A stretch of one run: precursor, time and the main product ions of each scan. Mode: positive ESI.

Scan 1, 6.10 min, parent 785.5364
[404.259,100], [405.262,21], [406.256,12], [340.260,11], [407.265,3], [341.266,3]

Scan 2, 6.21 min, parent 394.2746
[361.234,100], [394.272,19], [362.229,8], [392.254,8], [272.126,7], [195.134,7], [307.266,6], [255.206,6], [361.123,6], [105.071,6], [371.169,6], [133.104,6], [157.102,6], [217.120,6]

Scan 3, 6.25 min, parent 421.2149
[385.234,100], [386.240,16], [421.213,15], [419.293,10], [121.066,8], [298.117,7], [350.170,7], [406.048,6], [173.132,6], [168.094,5], [178.080,5], [218.981,5], [247.159,5], [133.060,5]

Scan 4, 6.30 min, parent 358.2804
[294.279,100], [358.276,66], [295.281,24], [122.062,17], [105.037,7], [191.064,6], [228.110,5], [266.238,5], [270.160,4], [151.035,4], [245.115,3], [271.128,3], [296.282,3], [192.078,3]

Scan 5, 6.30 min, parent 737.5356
[380.259,100], [381.261,31], [316.260,12], [382.261,6], [317.264,3], [383.262,3]

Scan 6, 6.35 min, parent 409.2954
[409.291,100], [282.141,11], [390.236,10], [308.155,8], [283.152,7], [267.154,7], [335.224,6], [241.139,6], [346.265,6], [328.808,6], [407.282,6], [315.194,5], [206.126,5], [192.038,5]

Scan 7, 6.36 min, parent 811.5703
[380.258,100], [381.259,36], [382.259,17], [426.295,16], [421.235,15], [366.199,14], [454.298,13], [404.257,12], [399.251,12], [460.285,12], [436.272,10], [326.164,9], [199.102,8], [433.268,8]

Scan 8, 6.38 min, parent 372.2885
[160.073,100], [177.100,80], [161.078,29], [159.088,24], [132.079,23], [353.250,19], [370.270,18], [139.012,14], [197.118,14], [105.092,13], [274.176,12], [117.050,12], [121.109,12], [155.092,12]

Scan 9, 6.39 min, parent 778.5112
[380.259,100], [421.231,39], [422.238,26], [381.261,22], [394.254,15], [393.252,14], [382.265,12], [404.315,11], [439.292,11], [408.248,10], [423.237,9], [234.201,8], [404.247,8], [426.294,8]

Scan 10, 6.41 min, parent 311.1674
[209.150,100], [127.003,92], [105.065,87], [121.105,85], [293.220,83], [133.099,81], [278.084,81], [167.105,79], [198.190,79], [128.989,77], [205.194,77], [233.109,77], [152.995,74], [235.130,74]

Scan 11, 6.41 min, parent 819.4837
[421.232,100], [422.232,28], [326.170,24], [454.286,20], [393.254,20], [394.260,17], [421.285,14], [327.175,14], [73.952,12], [438.285,12], [204.047,12], [328.941,11], [97.071,11], [421.321,11]

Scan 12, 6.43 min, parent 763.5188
[393.251,100], [394.254,26], [397.290,16], [392.260,7], [380.258,7], [395.259,6], [421.235,5], [381.262,4], [379.275,4], [395.343,3], [404.306,3], [410.255,3], [146.980,3], [761.505,3]

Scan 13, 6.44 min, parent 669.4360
[354.239,100], [357.201,61], [335.219,51], [355.243,37], [339.189,37], [358.209,33], [229.080,25], [380.255,19], [336.221,18], [361.229,17], [340.188,14], [359.216,14], [208.103,13], [231.099,13]

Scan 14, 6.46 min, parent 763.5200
[393.251,100], [394.254,30], [397.294,18], [398.291,7], [392.254,7], [295.181,6], [395.258,5], [363.252,4], [396.287,4], [421.231,4], [376.241,3], [436.278,3], [379.279,3], [437.293,3]

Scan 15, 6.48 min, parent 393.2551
[393.250,100], [295.186,10], [354.242,4], [317.212,3], [375.237,2], [344.721,2], [362.342,2], [266.050,2], [362.239,2], [373.131,2], [228.983,2], [354.186,2], [329.664,2], [361.230,2]

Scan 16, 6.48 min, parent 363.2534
[363.250,100], [361.234,42], [290.208,8], [159.013,3], [336.883,2], [206.148,2], [332.259,2], [242.113,2], [361.189,2], [140.822,2], [344.229,2], [220.166,2], [227.035,2], [361.331,2]

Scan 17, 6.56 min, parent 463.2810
[463.277,100], [354.240,18], [452.803,11], [124.082,10], [418.215,9], [297.023,9], [424.104,9], [228.210,8], [327.730,8], [200.120,8], [165.097,8], [315.175,8], [148.080,8], [259.206,8]

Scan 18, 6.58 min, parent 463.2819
[463.278,100], [354.238,9], [460.774,7], [155.095,7], [427.290,5], [460.317,5], [176.094,4], [460.274,4], [224.043,4], [265.171,4], [355.344,4], [159.091,4], [232.132,4], [242.058,4]

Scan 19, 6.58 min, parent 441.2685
[441.263,100], [227.131,7], [121.064,6], [266.160,6], [199.096,5], [149.128,5], [364.275,5], [424.243,5], [177.115,5], [395.312,5], [135.086,5], [261.151,5], [354.215,5], [377.283,5]

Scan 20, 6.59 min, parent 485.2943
[485.288,100], [483.304,6], [474.301,5], [438.258,5], [177.117,5], [203.113,4], [203.141,4], [439.221,4], [314.139,4], [342.227,4], [355.231,4], [418.320,4], [207.103,4], [428.027,4]

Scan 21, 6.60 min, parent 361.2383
[361.234,100], [271.129,5], [136.074,5], [359.218,4], [286.309,4], [262.176,3], [220.130,3], [330.244,3], [137.079,3], [346.271,3], [250.181,3], [331.242,2], [359.279,2], [221.175,2]

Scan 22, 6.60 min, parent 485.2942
[485.290,100], [419.175,8], [299.177,6], [482.284,5], [225.114,5], [166.082,4], [144.076,4], [335.212,4], [244.133,4], [280.169,4], [411.232,4], [122.070,4], [383.154,4], [423.211,4]

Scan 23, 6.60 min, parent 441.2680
[441.264,100], [48.009,6], [439.760,6], [439.309,6], [407.980,5], [155.097,5], [298.104,5], [307.126,5], [396.246,5], [439.230,5], [133.088,5], [221.142,5], [354.272,5], [401.238,5]

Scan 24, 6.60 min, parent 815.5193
[815.513,100], [452.288,7], [318.226,4], [397.186,4], [219.084,4], [485.386,4], [494.364,4], [527.461,4], [185.077,3], [547.235,3], [797.467,3], [324.197,3], [381.264,3], [520.200,3]

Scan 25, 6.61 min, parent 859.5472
[859.537,100], [393.221,5], [395.248,4], [291.226,4], [474.304,4], [485.548,4], [811.308,4], [226.957,4], [387.182,4], [475.162,4], [495.307,4], [174.952,4], [308.264,4], [361.241,4]

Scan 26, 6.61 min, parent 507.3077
[507.302,100], [504.813,7], [355.235,6], [195.176,6], [221.142,6], [178.011,5], [441.757,5], [243.152,4], [278.233,4], [195.103,4], [242.287,4], [265.168,4], [277.219,4], [483.717,4]

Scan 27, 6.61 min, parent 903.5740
[899.614,100], [211.060,96], [522.709,91], [701.334,87], [816.896,83], [469.254,80], [887.457,80], [164.111,76], [262.172,76], [428.180,76], [593.310,76], [392.278,74], [542.241,72], [757.294,70]

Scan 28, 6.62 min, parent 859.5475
[859.539,100], [856.601,3], [141.094,3], [857.520,2], [244.146,2], [499.262,2], [406.229,2], [672.464,2], [354.247,2], [528.830,2], [307.141,2], [498.191,2], [523.272,2], [485.238,2]

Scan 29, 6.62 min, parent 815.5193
[815.512,100], [389.171,6], [361.242,4], [460.279,4], [404.314,4], [468.165,4], [481.271,4], [213.052,4], [71.980,4], [111.042,3], [721.074,3], [448.261,3], [812.551,3], [743.751,3]

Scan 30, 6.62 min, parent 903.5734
[903.568,100], [899.611,6], [347.105,4], [544.158,4], [441.289,4], [354.227,4], [305.932,4], [379.006,4], [464.327,4], [285.142,4], [291.200,4], [500.272,4], [246.106,4], [247.197,4]

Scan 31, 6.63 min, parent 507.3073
[507.303,100], [505.326,8], [476.105,5], [457.243,5], [171.101,5], [496.921,5], [505.740,5], [252.226,5], [342.198,5], [124.082,5], [254.147,4], [187.108,4], [265.216,4], [270.166,4]

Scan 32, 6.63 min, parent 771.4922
[771.488,100], [397.287,16], [420.292,14], [363.257,11], [404.261,11], [434.256,9], [768.529,9], [437.330,9], [361.232,9], [380.255,8], [419.181,8], [159.089,8], [317.240,8], [396.266,8]

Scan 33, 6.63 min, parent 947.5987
[947.591,100], [375.210,7], [388.304,7], [154.969,7], [263.182,7], [432.110,7], [242.957,7], [552.327,7], [603.198,6], [241.046,6], [177.112,6], [249.120,6], [612.329,6], [946.025,6]

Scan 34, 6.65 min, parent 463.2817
[463.278,100], [354.240,1], [177.113,1], [389.214,1], [452.287,1], [221.136,1], [460.793,1], [452.792,1], [265.157,1], [127.148,1], [460.271,1], [209.119,1], [397.299,1], [121.063,1]

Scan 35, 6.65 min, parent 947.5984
[947.595,100], [860.539,10], [158.961,8], [365.151,7], [211.034,7], [303.087,7], [941.837,7], [753.378,6], [397.285,6], [406.181,6], [717.242,6], [253.106,6], [673.187,6], [347.205,6]

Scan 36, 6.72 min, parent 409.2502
[409.246,100], [406.274,27], [407.278,10], [310.210,9], [198.049,8], [267.154,6], [392.256,5], [311.214,4], [268.166,4], [375.246,4], [365.683,3], [343.229,3], [91.021,3], [284.157,3]

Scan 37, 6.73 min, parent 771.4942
[771.485,100], [406.272,12], [409.245,7], [407.279,4], [386.298,3], [342.279,3], [387.258,2], [420.285,2], [685.376,2], [410.247,2], [383.211,2], [750.519,2], [255.161,2], [215.091,1]

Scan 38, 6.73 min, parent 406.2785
[406.274,100], [310.214,12], [198.051,7], [306.241,5], [392.258,4], [342.269,3], [276.235,3], [204.141,3], [317.729,3], [170.090,2], [93.072,2], [188.100,2], [209.119,2], [375.215,2]

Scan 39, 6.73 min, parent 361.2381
[361.234,100], [231.098,10], [215.136,8], [359.215,8], [232.102,4], [341.207,4], [215.800,3], [346.302,3], [350.137,3], [175.105,3], [160.112,3], [271.131,3], [251.130,3], [221.112,3]

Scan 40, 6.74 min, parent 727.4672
[727.458,100], [392.254,25], [361.232,15], [393.253,13], [394.257,10], [386.299,10], [359.217,7], [398.291,6], [362.240,6], [396.283,6], [389.278,6], [355.242,6], [397.207,5], [406.271,4]

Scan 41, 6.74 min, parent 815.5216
[815.513,100], [406.271,4], [420.285,2], [428.312,1], [434.265,1], [811.564,1], [480.302,1], [456.305,1], [407.277,1], [447.257,1], [409.244,1], [422.251,1], [426.237,1], [812.555,1]

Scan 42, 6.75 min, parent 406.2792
[406.275,100], [342.274,4], [310.212,3], [391.251,2], [198.050,2], [196.033,2], [269.137,2], [308.154,1], [404.315,1], [343.277,1], [311.215,1], [251.131,1], [286.209,1], [306.237,1]

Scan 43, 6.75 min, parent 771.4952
[771.486,100], [406.274,10], [409.242,4], [407.275,3], [386.299,2], [434.267,2], [420.283,2], [685.380,2], [441.303,2], [767.530,2], [439.257,1], [410.260,1], [491.324,1], [387.309,1]

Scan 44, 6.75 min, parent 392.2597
[392.255,100], [354.236,9], [288.198,4], [308.131,3], [229.079,3], [257.148,3], [390.277,3], [349.135,3], [354.279,3], [182.038,3], [159.124,3], [269.145,2], [382.979,2], [310.200,2]

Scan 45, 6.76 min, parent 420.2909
[420.285,100], [387.249,42], [354.239,16], [355.240,11], [177.112,5], [388.256,5], [376.224,3], [385.109,3], [185.077,3], [262.761,3], [351.695,3], [417.120,3], [212.068,3], [163.110,3]

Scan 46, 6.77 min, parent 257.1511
[257.149,100], [255.250,38], [254.246,10], [178.166,6], [195.170,5], [196.174,5], [214.190,3], [171.158,3], [145.915,2], [156.140,2], [157.145,2], [95.086,2], [219.102,2], [187.776,2]

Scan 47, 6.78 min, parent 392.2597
[392.255,100], [257.145,6], [159.091,4], [325.135,4], [390.259,3], [267.097,3], [354.240,2], [274.219,2], [326.145,2], [101.971,2], [155.038,2], [300.069,2], [323.155,2], [191.049,2]

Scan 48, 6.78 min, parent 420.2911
[420.287,100], [387.246,31], [354.238,19], [376.223,7], [355.235,6], [385.232,3], [320.214,3], [121.065,3], [418.252,2], [95.088,2], [290.212,2], [353.194,2], [324.122,2], [223.171,2]

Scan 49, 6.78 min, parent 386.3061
[386.302,100], [320.291,14], [384.291,7], [262.177,6], [148.071,6], [266.209,5], [321.299,4], [122.065,4], [342.235,4], [359.266,4], [195.176,4], [105.066,3], [218.087,3], [137.078,3]

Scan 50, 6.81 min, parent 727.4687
[727.460,100], [392.255,37], [257.148,29], [725.466,21], [393.254,19], [354.240,19], [359.217,12], [397.211,12], [361.232,8], [258.151,7], [394.255,5], [491.305,5], [360.226,5], [386.297,3]

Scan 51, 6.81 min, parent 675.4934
[359.214,100], [463.311,98], [251.131,48], [361.233,45], [269.140,44], [337.234,43], [360.219,42], [481.317,40], [191.068,34], [464.307,31], [362.237,28], [287.152,23], [341.204,22], [363.194,21]

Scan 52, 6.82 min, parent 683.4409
[683.433,100], [354.239,53], [355.241,11], [371.159,3], [371.272,3], [393.245,3], [386.301,2], [410.242,2], [326.168,2], [359.210,2], [186.064,2], [356.239,2], [181.128,2], [469.310,2]

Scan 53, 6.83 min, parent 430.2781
[430.272,100], [213.180,10], [129.096,8], [428.261,8], [366.275,8], [121.066,8], [165.132,7], [196.172,7], [428.312,7], [217.188,7], [121.098,7], [307.179,6], [412.256,6], [363.245,6]

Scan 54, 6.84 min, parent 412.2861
[412.281,100], [185.081,27], [297.205,26], [394.270,21], [198.088,20], [314.207,12], [296.200,11], [312.195,10], [282.146,10], [326.208,9], [298.211,9], [338.208,7], [395.279,7], [337.230,6]

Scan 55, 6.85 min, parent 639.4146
[639.409,100], [359.220,5], [364.251,5], [301.137,5], [354.240,4], [386.299,3], [361.237,3], [363.249,3], [302.146,3], [362.234,3], [553.294,2], [419.250,2], [118.006,2], [353.201,2]

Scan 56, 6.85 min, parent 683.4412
[683.432,100], [354.239,41], [355.243,15], [386.305,11], [371.169,11], [371.270,10], [389.186,7], [319.222,7], [320.289,5], [369.249,5], [310.210,5], [177.098,5], [363.249,5], [387.302,4]

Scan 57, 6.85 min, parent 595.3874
[595.381,100], [155.069,4], [363.248,3], [319.226,3], [317.213,3], [320.219,3], [269.099,3], [286.323,2], [381.169,2], [419.249,2], [362.224,2], [279.146,2], [325.144,2], [331.168,2]

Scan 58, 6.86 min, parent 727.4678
[386.302,100], [727.460,78], [354.241,35], [397.212,33], [387.303,31], [393.250,23], [363.250,22], [374.302,21], [355.241,20], [356.255,13], [365.271,12], [359.222,11], [395.266,10], [371.275,9]

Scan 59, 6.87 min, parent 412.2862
[412.281,100], [338.210,30], [185.079,27], [297.206,22], [394.272,22], [198.089,20], [212.100,14], [268.165,13], [312.195,11], [296.202,11], [326.205,10], [337.229,10], [329.197,9], [298.205,9]

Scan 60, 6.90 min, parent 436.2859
[349.238,100], [436.282,52], [350.239,45], [198.087,34], [366.235,22], [393.254,21], [240.130,19], [185.079,18], [312.189,17], [348.227,15], [394.258,14], [356.252,13], [226.136,12], [309.198,12]

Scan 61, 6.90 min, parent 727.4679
[727.458,100], [386.302,46], [359.219,40], [356.257,30], [387.302,23], [338.209,16], [177.104,16], [355.237,16], [354.239,15], [357.257,14], [393.245,12], [360.282,12], [413.291,11], [360.219,10]

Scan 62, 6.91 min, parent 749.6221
[386.301,100], [412.279,32], [378.300,26], [338.206,18], [387.306,18], [379.299,16], [413.286,14], [354.238,14], [385.235,10], [394.269,10], [304.226,10], [262.171,10], [358.268,9], [380.257,9]

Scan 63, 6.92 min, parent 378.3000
[378.297,100], [304.223,37], [263.220,22], [105.069,21], [360.286,20], [376.249,19], [164.102,19], [206.147,18], [234.184,17], [292.225,17], [301.137,16], [293.232,13], [278.210,13], [375.259,13]

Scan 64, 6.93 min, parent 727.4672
[727.459,100], [354.241,59], [359.220,52], [393.246,28], [338.204,20], [386.303,19], [436.278,17], [361.231,16], [355.242,15], [371.262,14], [360.286,14], [356.248,13], [392.243,12], [108.987,11]

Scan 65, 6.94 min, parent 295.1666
[295.163,100], [279.230,14], [277.214,9], [269.144,8], [109.097,8], [139.115,8], [287.745,8], [293.132,8], [137.092,7], [162.140,7], [247.162,7], [275.220,7], [107.088,6], [209.159,6]

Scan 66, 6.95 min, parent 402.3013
[315.252,100], [402.296,38], [316.257,22], [382.308,15], [332.254,14], [384.280,12], [275.231,11], [314.249,11], [110.050,10], [156.110,10], [283.216,10], [166.082,10], [95.085,10], [105.070,10]

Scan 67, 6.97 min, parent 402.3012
[315.253,100], [402.296,43], [316.254,41], [314.242,18], [332.252,18], [274.213,17], [382.315,17], [347.242,17], [278.208,16], [384.284,14], [289.145,12], [206.147,11], [178.121,10], [166.085,9]

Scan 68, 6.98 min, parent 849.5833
[436.282,100], [437.285,27], [390.237,19], [310.178,11], [418.272,9], [185.079,8], [391.242,8], [309.205,6], [308.200,5], [311.178,5], [438.291,4], [198.087,4], [419.277,4], [298.176,3]

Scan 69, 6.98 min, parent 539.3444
[289.146,100], [307.156,88], [290.147,29], [308.161,16], [311.688,14], [237.190,10], [180.102,10], [288.066,9], [417.262,9], [317.268,9], [156.080,8], [323.109,8], [259.170,8], [274.175,8]

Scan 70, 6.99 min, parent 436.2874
[436.283,100], [310.178,51], [390.240,46], [309.206,44], [418.272,36], [419.275,15], [391.244,13], [311.181,12], [185.080,11], [350.209,10], [298.177,9], [378.240,6], [308.197,5], [338.208,5]

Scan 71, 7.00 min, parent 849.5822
[436.282,100], [437.284,29], [310.176,27], [390.238,18], [309.205,11], [350.210,8], [311.180,6], [391.243,6], [185.080,6], [418.268,6], [198.087,5], [438.286,4], [419.272,4], [378.234,3]

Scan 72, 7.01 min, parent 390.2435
[388.317,100], [356.290,63], [390.242,51], [372.283,31], [137.060,30], [154.091,30], [258.178,24], [122.097,24], [343.200,19], [155.095,19], [112.120,18], [260.196,17], [276.222,17], [138.073,17]

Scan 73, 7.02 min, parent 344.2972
[344.294,100], [327.229,42], [342.212,32], [259.208,32], [170.155,25], [121.064,24], [257.188,24], [147.115,22], [241.197,21], [266.243,21], [161.133,21], [184.167,20], [226.217,19], [149.134,18]

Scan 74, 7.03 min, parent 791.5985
[412.281,100], [310.176,99], [436.281,51], [402.295,39], [413.285,31], [437.283,20], [350.206,19], [311.180,16], [185.079,12], [378.298,9], [403.298,8], [275.224,8], [421.240,7], [390.237,7]

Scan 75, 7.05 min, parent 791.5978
[412.281,100], [310.177,81], [402.297,44], [413.285,33], [350.206,20], [436.282,19], [311.180,18], [356.255,15], [276.193,14], [403.298,13], [375.249,10], [437.285,8], [394.272,8], [414.285,7]

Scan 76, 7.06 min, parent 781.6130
[402.296,100], [276.193,30], [403.300,27], [356.251,25], [394.271,13], [310.177,12], [277.193,11], [275.219,9], [412.282,9], [384.285,8], [413.292,6], [404.301,5], [385.294,5], [395.274,5]

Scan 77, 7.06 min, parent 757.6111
[402.297,100], [378.297,67], [276.191,28], [403.300,26], [379.298,22], [375.249,18], [275.221,14], [384.287,13], [264.186,11], [404.300,11], [412.281,9], [371.268,9], [235.190,9], [317.231,9]

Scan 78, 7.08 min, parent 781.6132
[402.297,100], [403.299,28], [276.193,22], [356.255,12], [275.220,11], [316.221,10], [384.286,9], [317.229,7], [404.301,5], [412.285,5], [310.178,5], [277.198,5], [292.221,4], [304.223,4]

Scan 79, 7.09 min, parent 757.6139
[402.298,100], [276.191,67], [378.297,34], [316.222,26], [403.301,24], [275.218,15], [379.301,14], [277.196,14], [317.225,13], [384.286,10], [404.301,9], [356.258,9], [375.248,8], [360.284,8]

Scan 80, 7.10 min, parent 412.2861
[410.167,100], [200.972,73], [198.974,52], [310.177,42], [412.281,37], [120.056,31], [218.001,30], [410.301,19], [216.001,18], [201.979,11], [311.181,11], [298.183,10], [394.275,9], [225.966,7]

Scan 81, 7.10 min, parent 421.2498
[421.244,100], [419.275,71], [177.164,17], [418.271,17], [389.265,15], [332.188,12], [182.156,10], [402.270,9], [122.101,9], [105.075,9], [419.180,9], [215.043,8], [230.023,7], [123.104,7]

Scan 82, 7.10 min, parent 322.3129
[322.308,100], [320.294,15], [156.139,11], [235.197,10], [95.086,8], [133.099,7], [142.096,7], [302.221,7], [215.177,7], [147.115,6], [163.120,6], [170.168,6], [144.139,6], [181.116,6]

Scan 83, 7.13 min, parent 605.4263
[605.424,100], [270.316,14], [602.489,10], [308.125,10], [561.339,10], [182.087,10], [432.304,10], [456.116,10], [447.267,9], [499.271,9], [361.104,9], [229.085,9], [322.330,9], [523.197,9]

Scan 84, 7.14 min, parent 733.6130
[378.297,100], [276.192,72], [379.301,37], [375.249,21], [381.251,15], [372.287,15], [361.289,15], [384.288,11], [383.276,11], [171.125,10], [382.280,10], [394.266,9], [277.199,9], [402.294,9]

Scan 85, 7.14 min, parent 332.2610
[332.258,100], [121.063,13], [138.090,11], [184.167,9], [259.199,8], [241.198,8], [314.246,8], [269.144,7], [257.149,7], [243.220,6], [212.203,5], [238.216,5], [217.197,5], [198.183,5]

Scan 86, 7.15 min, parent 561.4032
[559.322,100], [296.193,58], [448.274,49], [244.118,48], [424.269,45], [86.097,43], [452.350,43], [195.092,42], [235.086,42], [249.144,39], [261.106,39], [231.154,38], [382.151,38], [137.055,37]

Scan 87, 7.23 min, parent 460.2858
[458.156,100], [246.959,84], [374.207,33], [247.964,18], [263.989,17], [460.284,17], [375.215,14], [378.276,13], [120.055,12], [293.176,10], [348.196,9], [426.248,9], [333.209,9], [393.266,9]

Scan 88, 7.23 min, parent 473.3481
[473.345,100], [470.787,22], [470.276,14], [433.184,13], [436.315,11], [431.174,11], [353.224,10], [456.728,10], [197.068,10], [207.100,9], [221.059,9], [198.210,9], [201.087,8], [264.248,8]

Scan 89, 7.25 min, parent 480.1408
[480.137,100], [420.280,13], [378.304,12], [412.284,9], [257.190,8], [122.110,8], [251.132,7], [310.183,7], [352.715,7], [463.323,7], [206.150,7], [388.350,7], [391.230,7], [450.699,7]

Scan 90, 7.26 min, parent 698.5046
[698.495,100], [681.484,14], [663.473,13], [680.487,11], [645.467,11], [662.492,10], [664.483,9], [682.487,8], [288.174,7], [395.141,7], [395.272,7], [295.169,7], [595.338,7], [171.122,7]

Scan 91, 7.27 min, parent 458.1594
[458.155,100], [246.960,19], [263.987,13], [120.056,3], [253.141,2], [294.146,2], [247.963,2], [334.177,2], [293.174,1], [264.988,1], [442.265,1], [177.163,1], [195.170,1], [360.043,1]

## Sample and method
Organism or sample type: Cyanobacteria
MS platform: maXis
Study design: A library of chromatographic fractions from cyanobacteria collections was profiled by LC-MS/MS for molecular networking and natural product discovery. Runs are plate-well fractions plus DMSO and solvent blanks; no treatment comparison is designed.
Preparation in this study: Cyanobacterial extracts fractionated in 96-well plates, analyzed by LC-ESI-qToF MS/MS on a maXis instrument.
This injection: method: LC-ESI-qToF MS/MS, maXis
Title: Cyanobacteria
